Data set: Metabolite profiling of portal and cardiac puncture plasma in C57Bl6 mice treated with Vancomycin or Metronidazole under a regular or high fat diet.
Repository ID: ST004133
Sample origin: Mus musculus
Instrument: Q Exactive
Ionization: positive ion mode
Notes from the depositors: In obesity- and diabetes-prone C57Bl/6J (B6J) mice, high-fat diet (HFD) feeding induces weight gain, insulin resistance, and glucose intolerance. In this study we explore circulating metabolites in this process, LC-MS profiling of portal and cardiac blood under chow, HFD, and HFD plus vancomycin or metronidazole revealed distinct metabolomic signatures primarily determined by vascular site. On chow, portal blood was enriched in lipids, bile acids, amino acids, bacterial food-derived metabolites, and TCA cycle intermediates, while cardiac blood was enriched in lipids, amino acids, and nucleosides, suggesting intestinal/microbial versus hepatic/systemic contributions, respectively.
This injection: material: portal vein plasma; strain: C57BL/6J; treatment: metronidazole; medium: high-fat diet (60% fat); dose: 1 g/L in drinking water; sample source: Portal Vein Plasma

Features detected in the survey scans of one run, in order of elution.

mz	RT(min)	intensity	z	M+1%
143.081	6.36	1.7e5	-	-
349.119	6.37	2.6e5	1	26
508.337	6.37	1.9e5	-	-
104.061	6.37	6.0e5	1	9
151.096	6.37	5.6e5	-	-
217.103	6.37	2.6e5	-	-
526.290	6.37	2.5e6	1	29
122.096	6.37	3.2e5	-	-
548.272	6.37	1.9e5	-	-
455.330	6.37	1.8e5	-	-
481.259	6.37	1.7e5	-	-
792.546	6.38	2.3e5	-	-
141.000	6.38	3.0e5	-	-
565.279	6.39	5.5e5	-	-
560.324	6.39	1.3e6	1	31
256.174	6.39	1.7e5	-	-
83.060	6.40	4.0e5	-	-
426.082	6.40	3.8e5	-	-
524.272	6.40	3.3e5	1	33
296.093	6.40	3.0e5	-	-
281.111	6.40	2.8e5	-	-
427.074	6.40	1.7e5	-	-
514.610	6.40	1.6e5	2	37
121.064	6.40	1.1e6	1	13
104.061	6.40	7.1e5	1	15
138.091	6.40	5.9e5	-	-
626.122	6.40	5.7e5	1	36
103.053	6.40	2.2e5	-	-
77.038	6.40	2.0e5	-	-
796.578	6.41	3.7e5	1	45
121.087	6.41	2.9e5	-	-
504.304	6.41	5.4e5	1	26
425.078	6.41	2.0e6	-	-
227.055	6.41	3.6e5	-	-
261.129	6.41	2.1e5	-	-
128.081	6.41	2.0e5	-	-
167.015	6.42	2.6e5	-	-
447.060	6.42	1.6e5	-	-
104.061	6.42	4.9e5	-	-
220.062	6.42	2.5e5	-	-
308.192	6.42	2.1e5	-	-
193.096	6.42	1.7e5	-	-
204.044	6.43	1.2e6	-	-
246.015	6.43	1.1e6	1	12
512.464	6.43	2.5e5	1	33
258.191	6.43	2.0e5	-	-
468.306	6.43	1.9e5	-	-
124.086	6.44	5.1e5	-	-
768.547	6.44	4.6e5	1	48
173.077	6.44	3.0e5	-	-
244.226	6.44	2.7e5	-	-
272.231	6.44	2.9e5	-	-
126.021	6.45	1.3e6	-	-
264.050	6.45	6.9e5	-	-
277.174	6.45	2.3e5	-	-
653.421	6.45	1.8e5	-	-
285.288	6.45	1.6e5	-	-
102.127	6.45	1.6e6	-	-
500.272	6.45	7.5e5	1	22
315.135	6.46	1.1e6	1	13
385.376	6.46	2.9e5	1	27
477.276	6.46	1.6e5	-	-
441.279	6.46	4.2e5	1	24
786.458	6.46	2.3e5	-	-
443.295	6.47	1.7e6	1	23
315.226	6.47	1.7e5	-	-
476.272	6.47	7.4e5	-	-
762.459	6.47	4.2e5	1	45
90.976	6.47	3.3e5	-	-
120.080	6.48	1.7e6	1	12
639.331	6.48	7.9e5	1	46
617.349	6.48	6.1e5	1	40
77.293	6.48	3.7e5	-	-
220.135	6.48	2.4e5	-	-
354.145	6.48	2.1e5	-	-
204.058	6.49	3.1e5	-	-
353.142	6.49	9.6e5	-	-
198.184	6.49	5.8e5	-	-
661.313	6.49	2.7e5	-	-
167.153	6.49	3.0e5	-	-
254.196	6.49	2.1e5	-	-
204.040	6.50	3.1e5	-	-
90.275	6.50	2.3e5	-	-
116.106	6.50	2.1e5	-	-
367.267	6.50	2.3e5	-	-
264.194	6.50	2.2e5	-	-
156.137	6.50	2.0e5	-	-
449.282	6.51	1.9e6	1	23
396.179	6.51	2.8e5	-	-
409.288	6.51	1.8e6	1	28
218.047	6.51	2.4e5	-	-
87.055	6.51	1.9e5	-	-
272.206	6.52	9.4e5	1	13
156.101	6.52	5.7e5	-	-
106.823	6.52	3.5e5	-	-
100.111	6.52	7.8e5	-	-
171.148	6.52	6.9e5	-	-
214.154	6.52	6.8e5	2	18
171.185	6.52	5.5e5	1	15
128.106	6.52	5.3e5	1	9
146.153	6.52	3.7e5	1	10
162.075	6.52	1.7e5	-	-
173.077	6.53	3.8e5	-	-
143.154	6.53	2.8e5	-	-
394.182	6.53	7.8e5	1	18
100.075	6.53	2.2e5	-	-
86.096	6.53	1.8e5	-	-
139.122	6.54	4.1e5	-	-
101.070	6.54	7.7e5	-	-
365.114	6.54	2.4e5	-	-
399.305	6.54	8.7e5	1	21
204.058	6.54	2.3e5	-	-
256.174	6.54	1.6e5	-	-
90.976	6.55	4.4e5	-	-
136.047	6.55	2.7e6	-	-
102.127	6.56	1.7e6	-	-
200.073	6.56	4.7e5	-	-
217.103	6.56	1.9e5	-	-
240.179	6.56	1.7e5	-	-
473.207	6.57	1.6e5	-	-
249.105	6.57	1.1e6	1	10
201.068	6.57	3.8e5	-	-
160.132	6.57	3.5e5	1	10
158.153	6.57	2.8e5	-	-
790.566	6.58	1.9e6	1	48
289.045	6.58	4.9e5	-	-
86.071	6.58	4.2e5	-	-
456.402	6.58	2.5e5	1	39
790.603	6.58	1.1e6	1	50
520.330	6.58	8.5e5	1	27
115.063	6.58	7.6e5	1	4
489.222	6.58	4.3e5	1	22
376.164	6.58	3.3e5	1	26
291.043	6.58	2.3e5	-	-
467.240	6.58	2.0e5	-	-
780.617	6.58	1.6e5	1	66
354.182	6.59	1.8e6	1	18
454.386	6.59	2.8e5	1	32
604.350	6.59	9.0e5	1	33
766.603	6.59	4.8e5	1	53
411.305	6.59	2.2e5	-	-
340.282	6.59	1.6e5	2	56
766.568	6.60	2.7e6	1	50
204.044	6.60	3.4e5	-	-
173.070	6.61	7.1e5	1	11
415.300	6.61	5.3e5	-	-
130.097	6.61	1.9e5	-	-
89.617	6.61	1.6e5	-	-
86.948	6.62	8.9e5	-	-
427.386	6.63	3.2e5	1	24
448.339	6.63	2.6e5	-	-
792.582	6.63	1.7e6	1	48
249.059	6.63	2.6e5	-	-
796.576	6.64	2.5e6	1	46
796.612	6.64	1.3e6	1	41
272.256	6.64	1.8e5	-	-
452.371	6.64	1.6e5	1	22
159.091	6.64	7.3e5	1	12
146.059	6.64	3.0e5	-	-
87.171	6.65	3.3e5	-	-
227.078	6.65	3.2e5	-	-
146.092	6.65	2.5e5	-	-
157.075	6.65	2.3e5	-	-
206.093	6.65	1.7e5	-	-
87.061	6.65	2.4e6	-	-
87.060	6.65	1.8e6	-	-
195.639	6.65	3.7e5	-	-
792.546	6.65	2.5e5	1	52
132.080	6.65	2.4e5	-	-
87.396	6.66	1.7e6	-	-
428.371	6.66	1.4e6	1	29
778.531	6.66	2.1e5	-	-
74.096	6.67	2.5e6	-	-
87.508	6.67	1.5e6	-	-
234.068	6.67	3.6e5	-	-
196.142	6.67	1.6e5	-	-
798.588	6.67	4.5e5	1	47
742.569	6.67	6.9e5	1	46
87.174	6.69	1.8e6	-	-
87.172	6.69	1.2e6	-	-
196.646	6.69	6.3e5	-	-
87.619	6.69	5.6e5	-	-
87.733	6.69	2.7e5	-	-
362.295	6.69	1.8e5	-	-
770.561	6.70	6.5e5	-	-
787.520	6.70	5.8e5	-	-
754.531	6.70	3.1e5	1	56
196.897	6.70	2.3e5	-	-
771.600	6.70	2.3e5	-	-
84.282	6.70	1.4e6	-	-
87.622	6.70	5.5e5	-	-
117.065	6.70	3.3e5	-	-
787.499	6.70	2.0e5	-	-
790.614	6.71	2.8e6	1	21
209.091	6.71	2.7e5	-	-
716.589	6.71	2.0e5	-	-
84.393	6.71	1.3e6	-	-
301.119	6.71	4.2e5	-	-
84.507	6.71	1.2e6	-	-
184.072	6.72	1.3e6	-	-
771.565	6.72	3.0e5	-	-
399.355	6.72	2.1e5	-	-
774.590	6.73	1.2e6	1	52
424.339	6.73	7.6e5	-	-
189.639	6.74	7.9e5	-	-
84.059	6.74	1.9e5	-	-
84.507	6.75	1.8e6	-	-
84.617	6.75	4.4e5	-	-
759.657	6.75	3.5e5	1	62
189.889	6.75	2.8e5	-	-
159.938	6.75	1.9e5	-	-
84.619	6.75	9.5e5	-	-
84.616	6.75	2.3e5	-	-
270.216	6.75	4.1e5	-	-
425.343	6.75	2.4e5	-	-
159.939	6.75	1.8e5	-	-
771.061	6.76	1.6e5	-	-
744.584	6.76	2.3e6	1	48
744.548	6.76	1.9e6	1	41
746.562	6.76	1.2e6	1	50
774.629	6.77	2.5e5	-	-
425.284	6.77	2.3e5	-	-
84.731	6.77	2.0e5	-	-
81.393	6.77	2.3e5	-	-
730.532	6.78	2.0e6	1	48
769.551	6.78	2.6e5	2	74
782.052	6.78	2.0e5	-	-
776.607	6.78	1.6e5	-	-
84.507	6.78	1.4e6	-	-
718.568	6.78	6.2e5	1	44
398.324	6.78	5.5e5	1	18
81.615	6.78	5.1e5	-	-
716.553	6.78	1.6e5	-	-
748.576	6.79	6.9e5	1	44
754.529	6.79	3.0e5	1	58
781.045	6.79	2.4e5	-	-
741.975	6.79	1.6e5	-	-
166.085	6.79	2.4e6	-	-
102.127	6.79	1.7e6	-	-
81.617	6.79	1.0e6	-	-
564.355	6.79	7.4e5	1	22
81.616	6.79	6.5e5	-	-
348.101	6.79	4.2e5	-	-
81.728	6.79	4.1e5	-	-
81.727	6.79	2.6e5	-	-
768.580	6.79	2.0e5	1	52
120.080	6.79	1.2e6	-	-
720.547	6.79	4.6e5	1	47
774.556	6.79	2.7e5	1	53
369.283	6.80	2.0e5	-	-
704.516	6.80	1.7e5	1	68
126.054	6.80	1.7e5	-	-
102.127	6.80	1.8e6	-	-
649.378	6.80	4.4e5	-	-
167.089	6.81	1.9e6	-	-
720.583	6.81	1.4e6	1	43
706.532	6.82	1.4e6	1	44
648.375	6.82	1.3e6	-	-
128.130	6.82	8.0e5	-	-
301.283	6.82	4.4e5	1	21
88.075	6.82	3.9e5	-	-
193.096	6.82	4.9e5	1	13
371.324	6.82	3.0e5	1	25
653.330	6.82	2.6e5	1	35
239.147	6.82	2.1e5	-	-
173.129	6.83	1.4e6	-	-
175.139	6.83	1.0e6	-	-
347.140	6.83	6.3e5	1	20
272.206	6.83	5.2e5	1	14
204.044	6.83	2.6e5	-	-
369.121	6.83	2.5e5	-	-
191.080	6.83	5.8e5	-	-
393.306	6.83	2.4e5	1	21
252.180	6.83	1.9e5	-	-
396.308	6.83	1.8e5	-	-
176.070	6.83	1.8e5	1	11
250.178	6.83	1.8e5	-	-
427.300	6.83	4.1e5	-	-
114.066	6.83	3.5e5	-	-
202.052	6.83	2.5e5	-	-
187.021	6.83	2.4e5	-	-
126.021	6.83	2.2e5	-	-
146.979	6.84	4.4e5	-	-
213.062	6.84	3.6e5	-	-
102.127	6.84	2.2e6	-	-
121.083	6.84	1.6e6	1	4
144.981	6.84	8.8e5	-	-
149.059	6.84	7.2e5	1	11
118.064	6.84	3.0e5	1	9
211.052	6.84	2.8e5	-	-
207.112	6.84	1.7e5	-	-
221.091	6.85	7.5e5	1	14
190.085	6.85	3.0e5	-	-
776.572	6.85	2.6e5	1	56
397.108	6.85	2.1e5	-	-
103.054	6.85	2.0e5	-	-
81.017	6.85	5.2e5	-	-
131.048	6.85	3.9e5	1	13
151.096	6.85	3.5e5	-	-
188.067	6.85	2.5e5	-	-
157.109	6.85	2.2e5	-	-
243.072	6.85	1.9e5	-	-
172.123	6.85	1.8e5	-	-
210.049	6.86	2.4e6	-	-
127.124	6.86	1.0e6	-	-
167.083	6.86	2.8e5	-	-
141.000	6.86	2.6e5	-	-
592.218	6.86	1.6e5	1	21
175.133	6.86	1.6e5	-	-
405.158	6.86	1.6e5	-	-
218.099	6.87	1.1e6	1	13
370.292	6.87	6.8e5	-	-
116.106	6.87	1.8e5	-	-
372.308	6.88	7.7e5	1	19
130.158	6.88	5.5e5	1	13
88.112	6.88	5.0e5	-	-
382.292	6.88	2.8e5	1	23
214.084	6.89	1.9e5	-	-
116.143	6.89	1.9e5	-	-
130.097	6.90	5.9e5	1	7
173.077	6.91	4.1e5	-	-
102.127	6.91	2.6e6	-	-
182.080	6.91	1.1e6	-	-
83.060	6.91	3.2e5	1	7
101.070	6.92	9.8e5	-	-
75.099	6.92	7.4e5	-	-
286.222	6.92	4.5e5	1	16
226.950	6.92	3.7e5	-	-
145.169	6.92	3.0e5	1	11
139.122	6.92	2.9e5	-	-
123.091	6.92	2.6e5	1	10
72.080	6.92	2.1e5	-	-
128.081	6.93	1.4e6	1	6
240.179	6.93	1.9e5	-	-
124.086	6.93	3.7e5	-	-
100.111	6.93	2.1e5	-	-
102.127	6.93	2.6e6	-	-
258.191	6.93	1.7e5	-	-
158.153	6.94	4.2e5	-	-
173.200	6.94	3.1e5	-	-
347.297	6.94	5.0e5	-	-
391.281	6.94	2.0e5	-	-
368.277	6.94	1.8e5	-	-
155.010	6.95	4.7e5	-	-
130.108	6.96	2.3e5	-	-
261.129	6.96	2.1e5	-	-
226.043	6.96	1.8e6	1	14
123.043	6.96	5.7e5	-	-
119.048	6.96	3.1e5	-	-
203.222	6.96	1.8e5	-	-
147.043	6.97	3.7e5	-	-
100.075	6.97	3.3e5	-	-
274.095	6.97	2.4e5	-	-
294.030	6.97	2.2e5	-	-
429.098	6.97	2.5e5	-	-
183.077	6.97	2.0e5	-	-
608.381	6.97	4.5e5	-	-
167.153	6.97	4.3e5	-	-
613.334	6.97	3.0e5	-	-
150.127	6.98	1.7e6	1	17
154.122	6.98	5.5e5	-	-
166.057	6.98	5.1e5	-	-
141.000	6.98	2.8e5	-	-
362.017	6.98	2.3e5	-	-
396.184	6.98	2.2e5	-	-
194.127	6.99	5.6e5	-	-
159.937	6.99	1.9e5	-	-
697.355	6.99	5.6e5	1	39
187.125	6.99	1.6e5	-	-
234.156	7.00	1.5e6	-	-
692.400	7.00	8.8e5	1	42
209.104	7.00	2.9e5	-	-
135.101	7.01	2.4e5	-	-
346.704	7.01	2.1e5	-	-
355.217	7.01	5.1e5	2	41
229.201	7.01	2.0e5	-	-
344.277	7.01	1.7e5	-	-
235.159	7.01	1.7e5	-	-
185.164	7.02	8.2e5	1	13
195.122	7.02	6.4e5	-	-
109.075	7.02	1.8e5	-	-
87.055	7.02	1.9e5	-	-
130.158	7.02	1.8e5	-	-
217.103	7.03	4.4e5	-	-
226.950	7.03	5.6e5	-	-
86.096	7.04	5.7e5	-	-
146.164	7.04	3.4e5	-	-
102.127	7.04	2.8e6	-	-
101.070	7.04	8.0e5	1	7
151.096	7.04	3.4e5	1	8
100.111	7.04	1.9e5	-	-
126.054	7.04	1.7e5	-	-
160.107	7.05	7.4e5	-	-
176.065	7.05	5.4e5	-	-
173.077	7.05	4.9e5	1	7
143.153	7.05	4.7e5	-	-
75.099	7.05	7.8e5	-	-
240.179	7.05	1.8e5	-	-
160.107	7.06	9.1e5	1	6
116.081	7.06	9.0e5	1	3
